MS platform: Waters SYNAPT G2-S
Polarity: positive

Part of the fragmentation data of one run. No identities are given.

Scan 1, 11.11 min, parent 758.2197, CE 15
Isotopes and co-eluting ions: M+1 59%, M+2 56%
147.065:18 207.033:20 221.085:25 281.050:100 282.051:28 283.048:14 326.962:13 341.017:47 342.017:11 343.011:9 355.069:16 415.038:14 416.033:10 429.087:11

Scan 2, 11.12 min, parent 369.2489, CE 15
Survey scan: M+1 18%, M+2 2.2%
122.076:3 128.110:3 150.093:3 196.100:3 241.154:49 268.264:20 269.267:12 296.194:5 296.205:3 324.193:4 324.316:3 325.194:4 326.966:3 369.248:100

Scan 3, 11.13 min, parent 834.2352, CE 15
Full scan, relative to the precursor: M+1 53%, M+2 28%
147.066:27 221.080:16 221.085:41 222.085:20 266.998:34 281.051:75 282.053:23 283.049:28 341.017:26 343.018:17 355.069:100 356.071:62 357.065:23 834.228:15

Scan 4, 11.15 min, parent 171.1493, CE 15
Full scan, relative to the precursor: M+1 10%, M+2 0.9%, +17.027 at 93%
100.073:100 100.077:51 101.061:30 112.116:29 116.066:28 116.070:53 116.077:30 119.087:33 130.094:23 130.101:55 139.034:27 154.029:34 154.140:26 171.149:39

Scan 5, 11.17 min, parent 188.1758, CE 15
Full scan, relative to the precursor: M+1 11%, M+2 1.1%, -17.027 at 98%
100.075:100 106.988:38 110.854:39 128.036:35 128.110:39 133.067:51 133.075:43 147.094:48 150.112:30 155.080:56 157.887:32 159.103:37 167.964:59 176.106:45

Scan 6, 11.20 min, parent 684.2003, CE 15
147.068:19 207.033:62 221.083:45 266.997:24 281.048:27 281.057:19 341.016:100 341.024:23 342.014:18 342.023:32 343.015:30 355.069:43 429.089:65 430.090:28

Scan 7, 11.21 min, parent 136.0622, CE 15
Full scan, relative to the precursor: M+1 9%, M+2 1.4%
119.034:100 121.041:86 123.045:31 136.065:31

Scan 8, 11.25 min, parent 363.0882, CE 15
128.041:8 146.064:100

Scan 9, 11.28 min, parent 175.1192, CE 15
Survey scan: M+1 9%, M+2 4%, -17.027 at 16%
106.065:65 116.070:58 117.069:93 119.085:63 124.946:58 129.042:50 130.064:48 132.068:88 133.077:100 143.081:65 157.102:50 159.067:80 162.091:53 163.100:68

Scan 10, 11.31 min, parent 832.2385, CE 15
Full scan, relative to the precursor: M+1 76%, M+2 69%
147.066:27 207.032:14 221.085:41 222.086:10 266.998:25 281.051:66 282.050:20 283.051:10 341.016:26 355.068:100 356.071:33 357.068:7 415.036:10 832.232:9

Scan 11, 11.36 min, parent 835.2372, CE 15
221.084:52 222.084:37 269.000:17 281.051:86 282.050:31 283.050:39 342.021:19 343.017:28 355.063:34 355.070:92 356.070:100 357.069:100 416.033:16 835.246:26

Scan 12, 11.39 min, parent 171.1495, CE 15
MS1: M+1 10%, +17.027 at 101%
100.077:100 101.076:42 105.988:30 112.112:25 125.015:26 126.131:21 128.016:19 128.066:23 137.073:19 144.077:37 149.859:23 152.067:26 165.862:48 171.152:39

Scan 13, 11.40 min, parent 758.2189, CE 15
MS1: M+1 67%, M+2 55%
147.067:19 207.033:14 221.085:17 266.998:9 281.051:100 282.052:26 283.048:14 326.965:12 341.018:34 342.016:10 355.072:14 415.033:10 503.106:10 758.221:9

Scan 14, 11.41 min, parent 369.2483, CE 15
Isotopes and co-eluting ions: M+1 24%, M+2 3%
116.109:6 126.091:7 144.102:6 179.119:6 197.161:5 213.125:7 241.152:34 268.263:64 269.265:8 324.317:5 324.322:10 325.196:4 331.114:4 369.247:100

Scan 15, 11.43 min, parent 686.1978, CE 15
148.066:20 207.034:49 221.087:40 222.084:23 281.049:73 324.985:24 341.018:100 342.018:46 343.017:85 356.070:29 357.065:40 429.082:28 430.089:67 431.084:34

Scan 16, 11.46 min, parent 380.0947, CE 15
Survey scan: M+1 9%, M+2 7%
117.903:90 161.130:49 213.112:57 228.177:72 232.046:72 234.066:65 238.891:50 306.161:100 323.195:47 324.237:47 324.982:59 339.811:65 347.378:62 380.098:50

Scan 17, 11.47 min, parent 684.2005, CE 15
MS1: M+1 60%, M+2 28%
147.066:21 207.035:24 221.084:44 266.999:33 281.051:27 341.018:100 342.012:18 342.018:37 343.016:14 355.066:22 400.986:16 429.089:61 430.091:30 684.198:16

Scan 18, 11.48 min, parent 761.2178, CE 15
147.065:26 208.030:22 221.081:18 281.051:100 282.051:73 283.050:78 284.049:23 326.965:23 328.966:24 341.015:46 342.019:20 343.016:36 416.036:22 431.082:31

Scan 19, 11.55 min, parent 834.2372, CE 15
147.066:29 207.031:21 221.085:57 222.085:22 266.999:46 281.051:87 282.051:37 341.017:44 342.015:24 355.064:54 355.070:100 356.069:62 357.067:45 834.234:26

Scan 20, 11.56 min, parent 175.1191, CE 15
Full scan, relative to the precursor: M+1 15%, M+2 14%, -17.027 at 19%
117.071:35 120.043:83 131.073:45 132.081:40 138.060:100 139.949:52 140.949:60 148.075:38 157.042:40 158.950:52 160.133:48 161.056:52 161.063:34

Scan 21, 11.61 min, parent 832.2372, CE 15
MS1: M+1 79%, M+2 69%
147.067:16 207.033:15 221.085:48 266.996:18 267.003:11 281.051:70 282.049:17 283.048:10 326.966:14 341.013:17 355.069:100 356.070:26 357.068:18 429.085:9

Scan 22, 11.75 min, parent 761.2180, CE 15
147.065:63 207.029:29 209.028:23 221.085:34 281.049:99 282.048:55 282.055:29 283.048:100 284.051:43 326.972:23 342.018:58 343.015:43 344.012:24 417.035:27

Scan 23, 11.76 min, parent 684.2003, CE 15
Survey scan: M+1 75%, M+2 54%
147.067:27 207.033:45 221.086:36 266.998:20 281.052:33 324.983:14 341.017:100 342.019:35 343.015:19 355.070:42 356.073:13 429.088:44 430.086:16 431.084:18

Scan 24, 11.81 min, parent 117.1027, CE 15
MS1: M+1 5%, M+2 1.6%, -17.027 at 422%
103.053:100

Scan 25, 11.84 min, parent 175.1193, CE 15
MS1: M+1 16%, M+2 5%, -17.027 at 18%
113.090:45 116.067:32 130.096:28 131.019:30 131.052:74 146.064:33 147.028:32 157.091:38 158.096:100 159.066:26 161.105:57 163.072:42

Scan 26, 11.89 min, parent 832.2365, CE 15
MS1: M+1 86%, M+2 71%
147.066:10 207.033:19 221.084:44 266.998:35 281.052:73 282.052:14 326.966:13 341.017:31 355.069:100 356.070:41 357.066:22 400.986:10 415.038:10 429.087:10

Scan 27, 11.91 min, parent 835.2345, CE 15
147.067:44 221.085:61 222.087:56 266.999:32 281.049:100 282.052:47 283.049:52 341.016:28 343.017:21 355.069:75 356.074:52 357.066:66 402.985:22 835.229:37

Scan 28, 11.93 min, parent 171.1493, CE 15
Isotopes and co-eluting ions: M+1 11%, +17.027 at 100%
100.076:100 101.078:7 108.119:5 110.066:4 113.914:11 116.059:6 121.927:5 124.988:14 136.043:5 154.884:13 156.801:9 161.146:6 161.910:5 171.147:6

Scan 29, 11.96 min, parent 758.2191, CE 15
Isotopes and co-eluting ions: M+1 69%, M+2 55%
147.065:23 207.032:12 221.085:28 266.999:13 281.051:100 282.052:31 283.046:9 326.964:14 341.018:45 342.015:12 355.067:15 415.039:12 429.088:16 503.105:17

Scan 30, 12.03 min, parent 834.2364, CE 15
147.065:27 207.033:18 221.085:40 267.000:38 281.050:86 282.052:33 283.045:16 341.020:19 342.018:18 355.069:100 356.070:64 357.069:45 415.037:14 834.239:15

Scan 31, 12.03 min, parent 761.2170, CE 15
147.066:84 207.033:22 221.080:20 222.087:21 268.997:23 281.051:100 282.050:58 283.047:48 283.053:24 284.046:19 328.962:19 341.013:35 342.020:27 343.013:46

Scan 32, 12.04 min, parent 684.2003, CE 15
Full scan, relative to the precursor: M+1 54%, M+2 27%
147.067:17 149.046:10 207.032:22 221.084:41 266.998:29 281.050:16 324.988:18 341.017:100 342.018:38 343.018:14 355.070:25 356.069:12 429.086:51 684.201:15

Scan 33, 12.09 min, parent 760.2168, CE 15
147.066:31 148.065:12 207.028:11 221.087:34 281.049:100 282.051:57 283.051:59 341.019:30 342.017:35 343.014:29 355.069:20 415.040:15 504.108:12 760.213:21

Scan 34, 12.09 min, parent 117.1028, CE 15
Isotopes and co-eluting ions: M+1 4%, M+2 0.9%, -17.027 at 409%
114.134:100

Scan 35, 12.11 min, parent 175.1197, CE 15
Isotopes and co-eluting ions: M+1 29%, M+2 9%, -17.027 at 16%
113.055:17 118.918:12 120.980:22 121.079:25 130.096:13 131.103:14 132.083:16 138.055:26 140.944:40 142.079:24 142.937:15 148.081:47 158.096:18 158.954:100

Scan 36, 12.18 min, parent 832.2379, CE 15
147.066:18 207.031:20 221.084:55 266.999:26 267.998:12 281.051:71 282.051:14 326.968:10 341.018:34 355.069:100 356.067:22 357.067:25 400.984:12 415.039:11

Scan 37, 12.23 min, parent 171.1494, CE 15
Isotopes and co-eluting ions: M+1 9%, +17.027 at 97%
100.077:100 112.089:9 112.109:5 116.068:6 116.073:6 130.097:6 133.065:9 137.070:6 148.038:7 153.100:10 153.139:7 156.063:6 158.092:7 171.150:12

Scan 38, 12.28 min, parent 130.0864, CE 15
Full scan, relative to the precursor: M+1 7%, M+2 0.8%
100.124:100 109.951:87 114.945:51 118.842:66 119.859:39 121.130:44 123.026:54

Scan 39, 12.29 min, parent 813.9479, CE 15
129.102:71 184.073:50 550.622:42 552.781:40 587.355:42 703.578:42 720.588:88 720.609:100 720.794:68 739.256:47 740.266:47 754.795:54 765.383:54 808.102:48

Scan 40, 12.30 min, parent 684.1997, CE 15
147.066:32 207.028:15 207.033:17 221.080:13 221.085:28 266.998:21 281.050:23 324.982:18 341.015:100 342.015:34 355.071:55 429.088:41 430.090:25 684.199:14

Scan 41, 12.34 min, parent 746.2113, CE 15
129.102:79 138.056:76 209.087:58 568.969:74 631.360:62 644.841:88 673.998:71 682.981:93 683.680:90 701.645:78 706.377:66 710.355:62 720.872:100 739.330:62

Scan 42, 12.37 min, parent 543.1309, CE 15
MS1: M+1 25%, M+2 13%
112.090:5 129.105:8 156.121:6 162.107:6 165.171:6 226.132:5 229.169:5 415.751:7 464.132:5 476.526:6 483.098:5 515.929:6 539.637:10 543.128:100

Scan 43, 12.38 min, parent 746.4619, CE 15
129.101:48 129.106:50 256.940:31 599.332:49 676.353:34 685.276:28 694.105:37 702.010:43 727.450:36 727.921:30 737.684:35 741.345:31 744.891:100 744.905:33

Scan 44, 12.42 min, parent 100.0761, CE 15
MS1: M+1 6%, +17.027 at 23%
100.087:100

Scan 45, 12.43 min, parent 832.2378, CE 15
147.066:30 207.033:34 221.079:16 221.085:62 267.000:42 281.051:98 282.055:24 341.016:26 355.068:100 356.066:27 400.984:16 415.037:16 429.085:19 832.237:19

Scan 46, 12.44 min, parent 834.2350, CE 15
147.066:24 207.032:23 221.084:71 266.999:46 268.001:32 281.050:100 282.049:39 283.048:27 341.018:28 342.018:19 355.069:90 355.077:26 356.071:92 357.066:62

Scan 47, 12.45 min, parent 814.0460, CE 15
120.079:95 129.102:84 391.236:73 490.767:66 610.552:69 645.344:67 711.440:90 719.970:67 760.315:100 761.647:96 777.258:66 795.625:64 803.119:85 810.409:71

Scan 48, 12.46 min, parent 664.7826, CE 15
147.093:100 148.097:13 328.082:7 359.098:27 439.201:10 495.276:8 553.265:6 575.965:7 607.383:6 631.624:6 635.761:22 635.773:17 636.267:10 636.771:14

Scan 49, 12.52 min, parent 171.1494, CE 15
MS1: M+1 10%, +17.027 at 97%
100.077:100 101.080:4 112.112:7 118.116:7 145.075:8 152.054:6 157.039:4 158.060:12 171.146:13

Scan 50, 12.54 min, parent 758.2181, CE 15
147.066:14 207.031:17 221.085:26 281.051:100 282.052:26 283.047:10 324.987:10 326.965:15 341.018:47 342.014:8 355.069:17 415.039:12 429.084:9 758.217:8

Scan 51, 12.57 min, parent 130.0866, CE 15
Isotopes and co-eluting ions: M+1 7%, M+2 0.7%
100.811:42 115.094:100 116.657:30 130.088:30

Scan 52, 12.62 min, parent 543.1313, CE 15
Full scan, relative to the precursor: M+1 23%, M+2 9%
111.098:7 115.026:6 157.082:17 183.970:7 184.070:9 185.101:8 193.104:11 195.765:6 219.809:14 224.086:9 244.155:7 286.096:7 530.747:7 543.130:100

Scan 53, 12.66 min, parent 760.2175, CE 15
147.066:37 207.030:38 221.085:27 222.083:18 281.052:100 282.051:36 283.048:37 283.054:27 341.019:38 342.020:30 415.035:24 416.039:24 417.026:20 431.087:21

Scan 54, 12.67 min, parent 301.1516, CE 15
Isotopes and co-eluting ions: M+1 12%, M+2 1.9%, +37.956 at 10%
104.108:89 105.112:14 118.088:9 124.079:13 125.001:62 130.087:13 158.093:8 164.074:6 175.088:6 184.074:58 212.238:100 242.077:17 242.083:22 286.181:8

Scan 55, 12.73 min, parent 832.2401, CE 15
147.066:29 207.032:15 221.084:59 222.085:12 266.998:41 268.000:17 281.050:83 282.049:11 341.015:22 355.068:100 355.077:26 356.067:34 357.071:14 832.234:15

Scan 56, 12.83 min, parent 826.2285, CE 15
110.071:46 129.102:57 204.075:45 465.234:51 574.953:49 652.683:56 688.565:46 693.293:100 700.064:46 704.548:56 717.393:46 772.069:77 804.658:53 816.920:47

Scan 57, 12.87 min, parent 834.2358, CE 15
207.031:25 221.085:34 222.087:20 268.001:37 268.996:19 281.050:90 282.055:38 283.045:19 283.050:22 341.015:25 343.018:18 355.071:85 356.070:100 357.068:59

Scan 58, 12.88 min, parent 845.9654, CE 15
120.082:46 607.267:48 709.365:64 737.795:49 786.922:55 788.480:51 813.670:71 829.724:46 830.137:100 830.447:47 834.044:75 841.360:50 844.395:61 844.451:92

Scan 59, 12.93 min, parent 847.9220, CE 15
295.354:92 551.238:53 644.570:42 676.864:56 761.394:43 763.480:61 803.692:56 804.398:55 814.775:55 831.443:100 842.039:60 844.774:42 845.117:47 846.309:88

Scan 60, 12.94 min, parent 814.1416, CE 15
120.083:53 129.103:52 184.070:52 686.776:49 709.211:58 720.803:46 722.741:100 750.041:75 755.531:58 758.654:47 774.685:71 799.675:47 808.774:85 811.590:47

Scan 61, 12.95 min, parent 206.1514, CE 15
104.049:11 122.061:12 162.089:17 166.118:12 176.109:36 176.113:13 177.114:33 178.124:100 192.133:25 192.139:84 193.145:80 193.152:14 194.138:14 194.147:18

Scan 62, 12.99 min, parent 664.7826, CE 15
129.882:4 147.092:100 148.096:5 359.099:23 456.723:7 457.226:7 635.771:32 636.262:8 636.276:10 636.771:6

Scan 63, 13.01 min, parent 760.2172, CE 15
147.066:37 207.030:30 221.084:31 281.050:100 282.048:35 282.057:23 283.048:27 341.020:29 342.018:21 343.013:20 415.038:18 416.036:19 417.032:20 760.218:26

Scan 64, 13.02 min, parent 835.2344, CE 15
120.082:26 147.067:36 221.087:61 281.053:100 282.055:49 283.052:52 341.018:40 355.070:62 356.071:48 357.059:33 357.070:80 358.066:48 609.977:26 822.430:32

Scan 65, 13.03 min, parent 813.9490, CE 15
120.082:74 159.088:69 644.336:74 685.300:67 701.371:68 720.385:91 764.617:82 775.513:95 783.687:94 790.401:74 794.824:76 799.159:73 802.529:100 810.381:71

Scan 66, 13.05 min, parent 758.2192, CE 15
147.067:36 207.032:24 221.086:35 266.999:15 281.051:100 282.051:22 326.967:13 341.010:9 341.018:43 342.019:25 355.071:16 415.035:15 429.082:9 758.210:9

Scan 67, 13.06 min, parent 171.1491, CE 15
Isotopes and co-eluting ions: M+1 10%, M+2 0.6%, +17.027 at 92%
100.079:62 110.084:42 135.093:31 140.969:53 141.152:100 143.084:55 146.091:40 152.065:42 156.081:38 162.948:31

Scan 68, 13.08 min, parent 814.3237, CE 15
120.082:90 129.101:44 645.352:50 645.853:43 683.362:46 690.692:47 707.899:46 726.977:72 741.064:63 747.213:52 756.270:100 758.929:61 792.842:46 793.920:59

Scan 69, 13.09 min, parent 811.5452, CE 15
110.072:61 120.081:80 503.782:76 593.320:73 686.376:67 743.445:76 752.553:78 770.670:70 772.886:66 778.386:100 787.202:60 791.981:79 800.222:71 800.887:65

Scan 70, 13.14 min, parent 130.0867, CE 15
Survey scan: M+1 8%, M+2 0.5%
130.084:100

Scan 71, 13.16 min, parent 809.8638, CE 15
120.081:100 129.104:78 318.654:70 423.705:76 557.867:78 655.007:63 742.379:66 756.287:81 758.427:62 762.655:91 770.753:74 786.109:54 799.701:76 800.362:56

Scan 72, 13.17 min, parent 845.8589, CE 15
129.105:100 525.982:71 626.303:39 632.325:39 650.644:67 686.147:46 737.666:53 774.021:45 785.107:62 785.419:51 803.062:45 803.173:54 822.261:49 835.936:41

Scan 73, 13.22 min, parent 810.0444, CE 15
110.074:93 136.077:79 425.245:71 521.031:75 616.642:73 671.321:94 736.899:100 760.449:76 768.042:98 780.674:76 781.859:85 795.071:74 798.742:86 806.952:76

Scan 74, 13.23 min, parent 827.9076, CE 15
129.103:81 143.043:69 539.700:83 615.341:80 719.045:72 772.815:72 785.398:74 794.099:82 807.755:77 811.663:76 812.984:100 815.052:75 822.998:78 826.274:70

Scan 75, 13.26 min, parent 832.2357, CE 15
147.066:15 207.031:19 221.084:48 266.997:35 267.003:15 281.048:45 281.054:45 282.052:25 341.018:46 355.067:100 356.067:21 356.077:13 415.034:14 758.506:21

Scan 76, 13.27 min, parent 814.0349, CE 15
120.083:59 129.103:67 249.234:64 552.368:61 644.850:69 666.177:61 735.680:61 761.348:100 766.962:61 772.938:78 777.014:73 779.188:61 782.857:93 805.185:63

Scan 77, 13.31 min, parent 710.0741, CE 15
104.056:51 129.102:81 136.075:56 172.111:52 309.193:46 367.117:59 503.752:50 610.271:100 614.078:49 623.579:50 638.517:71 651.854:44 665.089:85 680.011:58

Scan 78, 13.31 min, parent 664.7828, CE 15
147.092:100 148.096:12 327.072:8 383.141:9 439.202:19 440.210:13 456.720:18 457.221:12 496.274:12 607.384:8 635.774:29 636.261:25 641.017:8 660.366:9

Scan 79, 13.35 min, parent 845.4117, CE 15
757.911:55 772.223:36 802.391:35 802.924:49 802.940:44 803.051:74 803.173:92 805.673:41 809.214:42 816.641:41 826.449:32 828.072:37 830.412:100 837.004:39

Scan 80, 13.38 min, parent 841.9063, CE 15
110.072:66 677.174:70 730.411:46 733.282:46 734.646:46 778.027:45 792.663:100 817.480:50 819.643:50 829.465:55 833.561:61 833.699:46 837.034:45 838.592:62

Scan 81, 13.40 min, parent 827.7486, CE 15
129.103:83 153.012:48 157.821:50 174.791:43 296.073:40 373.164:35 746.275:100 760.056:38 764.945:40 798.665:47 807.252:37 807.593:36 810.740:37 822.310:66

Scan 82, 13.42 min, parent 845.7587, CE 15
110.072:33 129.101:67 679.823:35 764.853:39 777.797:35 787.258:53 793.273:58 808.576:49 818.141:33 826.306:43 830.539:49 834.200:37 843.646:100 844.221:46

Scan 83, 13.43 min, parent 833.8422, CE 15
129.102:20 147.064:23 221.085:45 222.086:19 266.998:49 267.997:16 281.050:77 282.052:51 283.052:16 355.068:100 356.070:69 357.065:28 357.074:17 358.068:16

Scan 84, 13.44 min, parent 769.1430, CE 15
110.073:91 129.104:100 136.076:75 187.145:60 399.663:72 431.995:66 572.938:56 638.368:65 669.408:70 697.987:66 714.050:82 721.261:85 726.516:96 763.409:61

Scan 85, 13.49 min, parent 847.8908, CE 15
236.238:71 663.624:52 723.187:51 728.853:91 742.873:58 751.093:58 768.956:100 787.911:67 791.316:54 817.773:67 841.150:82 841.702:52 845.536:88 846.241:75

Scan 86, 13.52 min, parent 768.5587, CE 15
110.071:64 129.104:51 175.118:48 576.554:46 703.881:48 712.002:68 713.720:55 713.913:100 740.962:40 742.577:42 751.667:54 763.376:49 766.164:41 766.497:47

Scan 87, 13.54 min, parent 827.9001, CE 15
106.118:31 124.152:31 129.104:65 254.738:38 500.708:37 745.799:36 758.315:100 790.289:37 818.763:34 819.852:60 821.837:84 822.673:32 824.397:35 827.893:52

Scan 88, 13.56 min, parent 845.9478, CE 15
129.103:74 219.951:50 708.579:46 763.246:51 769.418:44 779.132:52 795.435:83 803.061:65 816.989:48 822.580:42 831.081:44 833.801:66 840.574:44 841.404:100

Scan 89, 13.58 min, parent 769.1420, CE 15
110.072:100 129.099:57 219.969:89 683.342:50 709.951:50 713.934:81 733.788:57 736.579:45 737.535:63 743.950:45 753.943:48 762.121:48 765.670:44 767.473:46

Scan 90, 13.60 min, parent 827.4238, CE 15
129.101:66 170.183:57 203.106:49 279.780:42 729.696:73 755.775:88 773.128:62 773.272:100 775.552:56 777.666:60 784.878:59 807.707:41 813.551:44 814.461:59

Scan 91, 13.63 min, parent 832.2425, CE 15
129.101:11 147.065:19 207.030:13 221.084:42 266.997:23 281.052:77 326.968:10 341.016:20 355.070:100 356.069:25 357.063:15 429.090:8 757.096:8 832.241:8
